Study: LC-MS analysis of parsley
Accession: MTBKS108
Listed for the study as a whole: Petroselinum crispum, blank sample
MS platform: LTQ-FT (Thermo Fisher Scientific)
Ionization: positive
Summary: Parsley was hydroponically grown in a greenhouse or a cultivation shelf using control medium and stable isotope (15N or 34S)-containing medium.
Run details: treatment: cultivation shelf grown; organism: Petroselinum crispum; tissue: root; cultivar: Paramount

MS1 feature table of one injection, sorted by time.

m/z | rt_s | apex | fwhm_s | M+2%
651.1369 | 2980 | 1.8e4 | 44 | -
445.1714 | 2982 | 5.2e4 | 27 | -
849.3382 | 2982 | 2.5e4 | 20 | 11
435.1585 | 2986 | 1.1e5 | 16 | -
348.6689 | 2986 | 2.0e4 | 13 | -
869.3124 | 2989 | 1.0e5 | 13 | 4
271.0611 | 2989 | 3.8e4 | 9 | -
271.0611 | 2995 | 5.2e4 | 9 | -
356.6665 | 2995 | 2.8e4 | 14 | -
614.0634 | 2995 | 2.3e4 | 18 | 11
704.2601 | 2995 | 2.2e4 | 18 | -
1255.2810 | 2995 | 1.8e4 | 16 | 18
705.3871 | 2998 | 5.0e4 | 12 | -
565.1733 | 3005 | 3.0e4 | 14 | -
515.2884 | 3005 | 2.6e4 | 16 | -
587.1995 | 3009 | 7.3e4 | 16 | 3
572.2571 | 3009 | 5.2e4 | 16 | -
425.0941 | 3009 | 3.9e4 | 16 | -
367.1398 | 3009 | 1.8e4 | 12 | -
292.6360 | 3012 | 9.9e4 | 12 | -
763.2471 | 3012 | 5.2e4 | 12 | 4
478.2300 | 3016 | 1.7e4 | 14 | -
356.6657 | 3019 | 1.9e4 | 7 | -
512.2721 | 3024 | 7.2e4 | 12 | -
356.6659 | 3024 | 6.5e4 | 10 | -
611.2150 | 3024 | 2.3e4 | 14 | -
708.2945 | 3024 | 1.8e4 | 14 | -
393.1559 | 3026 | 1.9e4 | 12 | -
436.1662 | 3028 | 1.0e5 | 23 | -
550.1302 | 3028 | 5.4e4 | 16 | -
518.2015 | 3028 | 1.6e4 | 14 | -
801.1931 | 3031 | 1.1e5 | 16 | 4
827.2987 | 3031 | 1.7e4 | 36 | -
659.2596 | 3033 | 4.1e4 | 13 | -
367.1403 | 3035 | 1.1e5 | 13 | -
763.2507 | 3035 | 4.6e4 | 16 | -
505.1370 | 3035 | 4.1e4 | 16 | -
656.2361 | 3038 | 5.6e4 | 15 | -
677.2871 | 3038 | 5.5e4 | 13 | -
690.2718 | 3038 | 2.0e4 | 15 | -
654.2072 | 3040 | 3.3e4 | 36 | -
760.3028 | 3040 | 2.3e4 | 11 | -
686.2643 | 3042 | 2.3e4 | 11 | -
1107.4111 | 3042 | 1.8e4 | 9 | -
356.6663 | 3044 | 1.1e5 | 11 | -
691.7827 | 3044 | 1.9e4 | 13 | -
428.1689 | 3046 | 1.1e5 | 16 | -
777.1932 | 3046 | 5.5e4 | 13 | -
712.3270 | 3046 | 2.1e4 | 11 | -
348.6689 | 3048 | 4.1e4 | 11 | -
910.3574 | 3048 | 4.0e4 | 25 | 14
437.6609 | 3048 | 3.0e4 | 20 | -
386.6773 | 3051 | 2.6e4 | 13 | -
520.1199 | 3058 | 4.3e4 | 20 | -
653.1799 | 3058 | 3.7e4 | 23 | -
670.2306 | 3058 | 3.2e4 | 18 | -
341.1399 | 3058 | 2.1e4 | 14 | -
311.1291 | 3058 | 1.9e4 | 16 | -
313.0932 | 3060 | 3.0e4 | 16 | -
460.1835 | 3064 | 1.1e5 | 18 | -
407.1354 | 3064 | 1.8e4 | 16 | -
585.1842 | 3067 | 5.4e4 | 14 | -
425.1461 | 3067 | 4.6e4 | 16 | -
443.1570 | 3067 | 3.6e4 | 16 | -
504.2100 | 3067 | 3.1e4 | 14 | -
666.2467 | 3067 | 2.0e4 | 16 | -
481.1336 | 3069 | 5.4e4 | 14 | -
453.1410 | 3069 | 5.4e4 | 14 | -
857.2193 | 3069 | 4.7e4 | 14 | 6
459.1515 | 3069 | 3.1e4 | 14 | -
497.1075 | 3071 | 6.1e4 | 16 | 3
772.3004 | 3071 | 2.5e4 | 14 | -
586.2815 | 3074 | 4.6e4 | 17 | -
847.2336 | 3074 | 4.0e4 | 14 | -
344.1409 | 3076 | 8.2e4 | 10 | -
687.2757 | 3076 | 2.1e4 | 12 | -
408.6627 | 3076 | 1.8e4 | 24 | -
673.2523 | 3076 | 1.6e4 | 14 | -
710.3091 | 3078 | 8.9e4 | 29 | 3
520.0929 | 3078 | 6.9e4 | 22 | -
438.1720 | 3078 | 2.7e4 | 17 | -
428.1683 | 3078 | 2.5e4 | 14 | -
435.1579 | 3081 | 3.2e4 | 22 | -
438.1757 | 3081 | 2.3e4 | 17 | -
519.1667 | 3083 | 6.5e4 | 15 | -
551.1783 | 3083 | 2.7e4 | 17 | -
444.2344 | 3083 | 2.6e4 | 12 | -
935.3228 | 3086 | 7.6e4 | 12 | 7
655.2054 | 3086 | 1.9e4 | 12 | -
512.2721 | 3086 | 1.7e4 | 12 | -
581.2725 | 3088 | 9.3e4 | 15 | 3
344.1410 | 3093 | 4.5e4 | 15 | -
724.3254 | 3095 | 5.5e4 | 15 | -
461.1842 | 3095 | 4.8e4 | 22 | -
521.1649 | 3095 | 3.0e4 | 15 | -
537.1394 | 3095 | 2.5e4 | 15 | -
327.1448 | 3095 | 1.6e4 | 26 | -
666.3191 | 3098 | 3.5e4 | 10 | -
611.2834 | 3100 | 1.6e4 | 14 | -
779.2063 | 3103 | 2.7e4 | 17 | 6
348.6683 | 3103 | 2.0e4 | 12 | -
871.3250 | 3105 | 5.5e4 | 23 | -
443.1735 | 3105 | 5.3e4 | 14 | -
598.2728 | 3107 | 7.6e4 | 14 | -
425.0938 | 3107 | 7.6e4 | 14 | -
407.0832 | 3107 | 2.1e4 | 14 | -
687.2313 | 3107 | 1.8e4 | 14 | -
695.1585 | 3116 | 3.5e4 | 16 | -
437.1527 | 3118 | 1.7e4 | 16 | -
712.3255 | 3123 | 2.4e4 | 14 | -
665.1739 | 3125 | 7.0e4 | 14 | -
710.3091 | 3125 | 5.0e4 | 14 | -
827.2065 | 3130 | 4.3e4 | 14 | 7
653.2248 | 3135 | 7.4e4 | 17 | -
476.1775 | 3135 | 5.3e4 | 16 | -
355.6578 | 3135 | 3.3e4 | 12 | -
533.2974 | 3137 | 2.2e4 | 12 | -
430.1179 | 3137 | 2.0e4 | 21 | -
462.2283 | 3140 | 1.8e4 | 19 | -
497.2034 | 3142 | 2.6e4 | 14 | -
453.1866 | 3142 | 1.6e4 | 19 | -
429.1756 | 3147 | 9.5e4 | 17 | -
784.3463 | 3147 | 4.5e4 | 15 | 4
717.2050 | 3147 | 2.5e4 | 12 | -
685.2596 | 3149 | 4.6e4 | 20 | -
835.2694 | 3149 | 2.3e4 | 15 | -
344.1408 | 3156 | 2.1e4 | 12 | -
511.1226 | 3161 | 8.8e4 | 17 | 3
495.1483 | 3161 | 6.2e4 | 17 | -
518.2248 | 3161 | 2.7e4 | 15 | -
605.1159 | 3161 | 2.5e4 | 20 | -
436.6670 | 3164 | 6.0e4 | 32 | -
327.6390 | 3164 | 1.7e4 | 15 | -
929.8562 | 3169 | 2.5e4 | 13 | -
340.1549 | 3169 | 2.5e4 | 13 | -
929.6046 | 3169 | 2.3e4 | 10 | -
739.2265 | 3169 | 1.6e4 | 15 | -
485.2394 | 3174 | 7.0e4 | 15 | -
327.1381 | 3174 | 2.0e4 | 13 | -
348.6678 | 3174 | 1.9e4 | 10 | -
207.1595 | 3174 | 1.7e4 | 20 | -
397.1677 | 3174 | 1.7e4 | 20 | -
348.6682 | 3179 | 6.5e4 | 10 | -
344.6427 | 3179 | 2.2e4 | 7 | -
680.1302 | 3184 | 2.1e4 | 15 | -
687.2756 | 3184 | 1.8e4 | 12 | -
653.2251 | 3186 | 8.8e4 | 15 | 4
434.7130 | 3186 | 8.3e4 | 12 | -
919.2694 | 3188 | 5.7e4 | 15 | 7
582.2502 | 3191 | 2.2e4 | 17 | -
437.6752 | 3193 | 2.9e4 | 17 | -
479.1561 | 3196 | 9.6e4 | 17 | 1
745.2365 | 3196 | 6.9e4 | 12 | 5
341.1625 | 3196 | 6.1e4 | 12 | -
483.2239 | 3198 | 2.8e4 | 15 | -
446.1788 | 3198 | 2.3e4 | 22 | -
513.1556 | 3201 | 2.2e4 | 30 | -
685.2154 | 3203 | 1.9e4 | 12 | -
845.2692 | 3208 | 6.1e4 | 15 | 9
742.3360 | 3208 | 2.1e4 | 15 | -
772.2994 | 3211 | 1.6e4 | 17 | -
605.1162 | 3211 | 1.5e4 | 22 | -
1038.5388 | 3213 | 9.4e4 | 10 | -
607.7579 | 3213 | 8.8e4 | 17 | -
795.4562 | 3213 | 6.8e4 | 12 | 8
483.1362 | 3213 | 4.8e4 | 15 | -
579.2582 | 3213 | 4.3e4 | 17 | -
974.5363 | 3213 | 4.2e4 | 15 | 11
958.0133 | 3213 | 3.3e4 | 15 | -
339.0931 | 3213 | 2.7e4 | 15 | -
988.4556 | 3213 | 2.2e4 | 13 | -
615.3917 | 3213 | 2.2e4 | 15 | -
871.3258 | 3213 | 1.8e4 | 25 | -
341.1626 | 3216 | 5.7e4 | 10 | -
723.2942 | 3216 | 1.9e4 | 17 | -
584.2658 | 3218 | 7.8e4 | 13 | -
292.6361 | 3218 | 2.7e4 | 13 | -
859.2842 | 3223 | 2.3e4 | 15 | 12
690.2004 | 3223 | 1.7e4 | 15 | -
709.3664 | 3226 | 1.8e4 | 12 | -
360.2290 | 3226 | 1.6e4 | 12 | -
547.3143 | 3228 | 4.7e4 | 12 | -
774.3140 | 3230 | 5.6e4 | 12 | -
742.3351 | 3230 | 3.3e4 | 15 | -
745.2358 | 3233 | 1.1e5 | 15 | 4
903.3510 | 3233 | 2.1e4 | 20 | 6
683.2719 | 3236 | 1.6e4 | 15 | -
803.2563 | 3238 | 3.7e4 | 13 | 7
324.2081 | 3238 | 1.9e4 | 528 | -
665.1728 | 3243 | 8.8e4 | 15 | 4
651.2872 | 3246 | 6.1e4 | 15 | 3
391.2600 | 3246 | 1.8e4 | 15 | -
537.2824 | 3248 | 2.9e4 | 13 | -
535.3143 | 3248 | 1.8e4 | 15 | -
569.3084 | 3251 | 2.6e4 | 15 | -
675.3730 | 3253 | 8.1e4 | 13 | 3
414.2395 | 3253 | 7.4e4 | 13 | -
561.2937 | 3253 | 1.7e4 | 18 | -
845.2680 | 3256 | 8.2e4 | 15 | 6
740.2718 | 3258 | 3.3e4 | 20 | -
599.2830 | 3258 | 2.2e4 | 15 | -
365.2444 | 3258 | 1.6e4 | 15 | -
336.1434 | 3261 | 2.2e4 | 13 | -
800.3233 | 3263 | 4.5e4 | 15 | 4
550.2599 | 3266 | 2.7e4 | 15 | -
582.2499 | 3271 | 6.1e4 | 14 | -
414.1230 | 3271 | 5.3e4 | 21 | 3
549.1774 | 3271 | 3.2e4 | 17 | -
669.2217 | 3275 | 1.0e5 | 16 | 4
772.3004 | 3275 | 2.7e4 | 29 | -
814.3050 | 3277 | 1.1e5 | 19 | 2
559.3161 | 3277 | 2.6e4 | 13 | -
595.2898 | 3282 | 6.5e4 | 12 | 3
773.3324 | 3284 | 8.3e4 | 15 | 3
429.1762 | 3284 | 8.3e4 | 20 | -
611.2847 | 3284 | 4.3e4 | 17 | 4
857.3081 | 3284 | 2.5e4 | 15 | 10
807.2395 | 3287 | 1.5e4 | 15 | -
816.3200 | 3290 | 4.8e4 | 34 | 5
398.2010 | 3290 | 2.7e4 | 13 | -
1005.2713 | 3292 | 1.0e5 | 15 | 10
747.2521 | 3302 | 1.1e5 | 15 | 6
673.3578 | 3302 | 9.4e4 | 12 | 2
710.3093 | 3302 | 3.1e4 | 12 | -
685.2601 | 3302 | 2.4e4 | 12 | -
568.2708 | 3302 | 2.0e4 | 15 | -
717.2863 | 3302 | 1.9e4 | 15 | -
714.2927 | 3304 | 7.7e4 | 15 | 4
600.2606 | 3304 | 3.0e4 | 12 | -
582.2500 | 3304 | 2.8e4 | 15 | -
611.2827 | 3309 | 8.4e4 | 20 | 3
831.2371 | 3309 | 8.4e4 | 15 | 7
444.0972 | 3309 | 1.8e4 | 20 | -
503.2878 | 3312 | 1.8e4 | 13 | -
452.1788 | 3315 | 4.9e4 | 51 | -
348.6681 | 3315 | 1.7e4 | 13 | -
708.2929 | 3320 | 3.0e4 | 15 | -
354.6499 | 3320 | 2.4e4 | 13 | -
747.2517 | 3325 | 7.4e4 | 15 | -
741.3031 | 3327 | 8.0e4 | 15 | -
650.3125 | 3327 | 6.6e4 | 15 | 2
550.2595 | 3327 | 6.3e4 | 20 | 2
433.2344 | 3327 | 2.9e4 | 15 | -
689.3531 | 3327 | 2.0e4 | 15 | -
799.2113 | 3330 | 3.6e4 | 13 | -
720.2460 | 3330 | 2.9e4 | 15 | 5
386.6525 | 3330 | 2.0e4 | 13 | -
569.3083 | 3333 | 4.1e4 | 15 | -
689.3892 | 3338 | 2.8e4 | 13 | 4
343.1328 | 3340 | 6.9e4 | 13 | -
508.2489 | 3340 | 2.2e4 | 13 | -
403.3328 | 3343 | 4.8e4 | 13 | -
685.2594 | 3343 | 2.0e4 | 13 | -
757.2810 | 3343 | 1.6e4 | 15 | -
584.2651 | 3345 | 7.9e4 | 23 | 3
664.3035 | 3345 | 1.7e4 | 25 | -
580.2344 | 3348 | 1.5e4 | 20 | 22
439.3581 | 3350 | 4.3e4 | 15 | -
1106.5802 | 3350 | 2.5e4 | 13 | 14
927.4987 | 3350 | 1.7e4 | 15 | 12
790.3090 | 3353 | 6.9e4 | 25 | 4
702.3372 | 3353 | 1.7e4 | 13 | -
503.2876 | 3355 | 6.3e4 | 13 | -
740.2716 | 3355 | 5.4e4 | 23 | -
453.1403 | 3358 | 3.0e4 | 18 | -
600.2602 | 3361 | 3.4e4 | 20 | 4
726.2925 | 3368 | 4.3e4 | 13 | 3
509.2329 | 3368 | 3.7e4 | 13 | -
508.2490 | 3368 | 2.9e4 | 18 | -
800.3220 | 3371 | 7.8e4 | 20 | 3
587.2653 | 3371 | 3.3e4 | 15 | -
817.2580 | 3371 | 2.1e4 | 13 | -
581.2720 | 3373 | 6.5e4 | 15 | 3
774.3139 | 3373 | 4.5e4 | 20 | 5
722.3087 | 3373 | 2.6e4 | 13 | -
526.2597 | 3373 | 1.7e4 | 13 | -
624.2608 | 3376 | 1.9e4 | 13 | -
386.6526 | 3376 | 1.7e4 | 18 | -
264.2327 | 3381 | 4.1e4 | 10 | 3
390.6516 | 3386 | 6.7e4 | 15 | -
974.5352 | 3386 | 6.2e4 | 15 | 7
795.4555 | 3386 | 3.8e4 | 12 | 6
595.2878 | 3388 | 5.4e4 | 15 | -
687.3734 | 3388 | 1.8e4 | 12 | -
555.2385 | 3391 | 1.9e4 | 13 | -
773.2683 | 3393 | 3.7e4 | 13 | 6
343.1330 | 3393 | 2.2e4 | 13 | -
426.7152 | 3396 | 3.8e4 | 13 | -
673.3576 | 3398 | 5.7e4 | 15 | 3
348.6681 | 3404 | 2.8e4 | 13 | -
324.2077 | 3404 | 1.8e4 | 126 | -
582.2855 | 3409 | 5.6e4 | 10 | -
421.2342 | 3409 | 3.6e4 | 33 | -
726.2928 | 3411 | 3.4e4 | 21 | 5
399.1846 | 3411 | 2.7e4 | 18 | -
724.3246 | 3414 | 7.1e4 | 15 | -
434.0916 | 3414 | 1.6e4 | 18 | -
582.2496 | 3417 | 5.6e4 | 23 | -
436.2341 | 3419 | 4.4e4 | 23 | -
774.3140 | 3419 | 4.2e4 | 13 | -
741.2757 | 3419 | 2.1e4 | 16 | -
581.2721 | 3424 | 4.5e4 | 33 | -
549.1770 | 3424 | 3.7e4 | 18 | -
473.3134 | 3432 | 1.7e4 | 13 | -
857.2530 | 3437 | 3.1e4 | 13 | 5
885.2110 | 3440 | 9.3e4 | 15 | 6
650.3122 | 3440 | 9.3e4 | 15 | 3
632.3024 | 3440 | 1.6e4 | 15 | -
370.6393 | 3442 | 2.4e4 | 12 | -
712.3254 | 3445 | 2.1e4 | 15 | -
648.2973 | 3447 | 4.6e4 | 14 | -
566.2546 | 3449 | 1.0e5 | 14 | 2
722.3094 | 3449 | 2.5e4 | 14 | 7
799.2776 | 3449 | 2.1e4 | 14 | -
780.2981 | 3449 | 1.8e4 | 14 | -
724.3251 | 3452 | 5.3e4 | 14 | -
546.2827 | 3454 | 2.7e4 | 12 | -
247.0968 | 3459 | 1.1e5 | 17 | -
819.2729 | 3461 | 3.6e4 | 15 | 6
726.2921 | 3466 | 6.9e4 | 15 | 4
828.3182 | 3466 | 1.6e4 | 20 | 8
305.1025 | 3469 | 7.5e4 | 20 | -
371.6708 | 3469 | 5.9e4 | 12 | -
334.2020 | 3469 | 2.0e4 | 17 | -
563.2617 | 3469 | 1.5e4 | 17 | -
453.1401 | 3471 | 7.0e4 | 17 | 2
371.1409 | 3471 | 2.2e4 | 17 | -
470.1669 | 3474 | 5.2e4 | 17 | -
742.2778 | 3474 | 3.3e4 | 17 | -
846.3294 | 3474 | 1.7e4 | 22 | 8
471.2977 | 3479 | 3.7e4 | 12 | -
405.2394 | 3479 | 2.0e4 | 17 | -
800.3078 | 3484 | 4.4e4 | 12 | -
546.2826 | 3484 | 2.7e4 | 15 | -
664.3290 | 3489 | 4.2e4 | 15 | 3
859.2685 | 3491 | 1.0e5 | 15 | 7
584.2657 | 3491 | 4.7e4 | 15 | 3
774.3144 | 3494 | 8.9e4 | 15 | 4
588.3413 | 3494 | 3.0e4 | 12 | -
548.2446 | 3494 | 1.8e4 | 15 | -
564.2397 | 3496 | 2.7e4 | 15 | 97
596.2658 | 3499 | 9.3e4 | 15 | 2
707.2987 | 3504 | 4.4e4 | 15 | 3
390.6518 | 3504 | 4.0e4 | 15 | -
772.2981 | 3506 | 9.5e4 | 50 | -
387.2765 | 3506 | 1.9e4 | 13 | -
470.1966 | 3509 | 8.5e4 | 23 | -
782.3122 | 3509 | 5.9e4 | 13 | 4
682.3026 | 3509 | 1.7e4 | 21 | -
624.2605 | 3517 | 2.5e4 | 18 | -
559.3143 | 3517 | 2.2e4 | 16 | -
362.6656 | 3517 | 1.5e4 | 18 | -
417.2395 | 3519 | 2.2e4 | 16 | -
741.2742 | 3519 | 1.9e4 | 18 | -
368.2440 | 3522 | 3.1e4 | 10 | -
598.2812 | 3524 | 6.8e4 | 18 | -
614.2761 | 3527 | 4.1e4 | 15 | -
369.2758 | 3527 | 2.2e4 | 13 | -
376.2315 | 3527 | 1.8e4 | 13 | -
450.2499 | 3532 | 2.8e4 | 12 | -
935.5165 | 3532 | 2.0e4 | 10 | -
371.6710 | 3537 | 5.3e4 | 12 | -
374.6656 | 3542 | 7.0e4 | 15 | -
592.3763 | 3542 | 6.6e4 | 12 | -
766.3046 | 3542 | 2.2e4 | 15 | 10
564.2393 | 3544 | 2.4e4 | 19 | 15
624.2608 | 3547 | 7.0e4 | 14 | 3
600.2434 | 3549 | 1.6e4 | 17 | 6
614.2766 | 3551 | 3.3e4 | 14 | -
782.3316 | 3551 | 1.8e4 | 14 | -
438.2499 | 3554 | 3.7e4 | 14 | -
613.2989 | 3556 | 5.4e4 | 22 | 3
648.2970 | 3558 | 8.2e4 | 12 | 4
567.2584 | 3558 | 2.7e4 | 17 | -
616.2917 | 3563 | 1.0e5 | 24 | 2
584.2651 | 3563 | 4.0e4 | 20 | 3
684.3186 | 3566 | 1.6e4 | 18 | -
628.2919 | 3568 | 3.4e4 | 15 | -
724.3242 | 3571 | 8.8e4 | 29 | 3
722.2608 | 3571 | 3.7e4 | 16 | -
357.1341 | 3571 | 1.7e4 | 18 | -
577.2408 | 3576 | 3.0e4 | 16 | -
567.2391 | 3576 | 1.8e4 | 31 | -
714.3402 | 3579 | 3.3e4 | 16 | 3
726.2922 | 3581 | 7.0e4 | 13 | 2
410.2548 | 3581 | 1.5e4 | 13 | -
568.2700 | 3584 | 1.0e5 | 18 | 2
614.2754 | 3587 | 8.4e4 | 26 | -
741.2856 | 3587 | 4.2e4 | 13 | 4
796.2918 | 3589 | 2.5e4 | 18 | -
401.3170 | 3592 | 8.0e4 | 13 | 2
324.2078 | 3597 | 1.8e4 | 190 | -
565.2776 | 3600 | 2.6e4 | 13 | -
830.3341 | 3607 | 2.1e4 | 15 | 6
435.2501 | 3610 | 4.6e4 | 20 | -
767.3198 | 3610 | 3.0e4 | 15 | -
592.3763 | 3610 | 2.1e4 | 25 | -
662.3129 | 3614 | 3.9e4 | 12 | 3
774.3149 | 3619 | 2.1e4 | 13 | -
550.2600 | 3619 | 2.0e4 | 18 | -
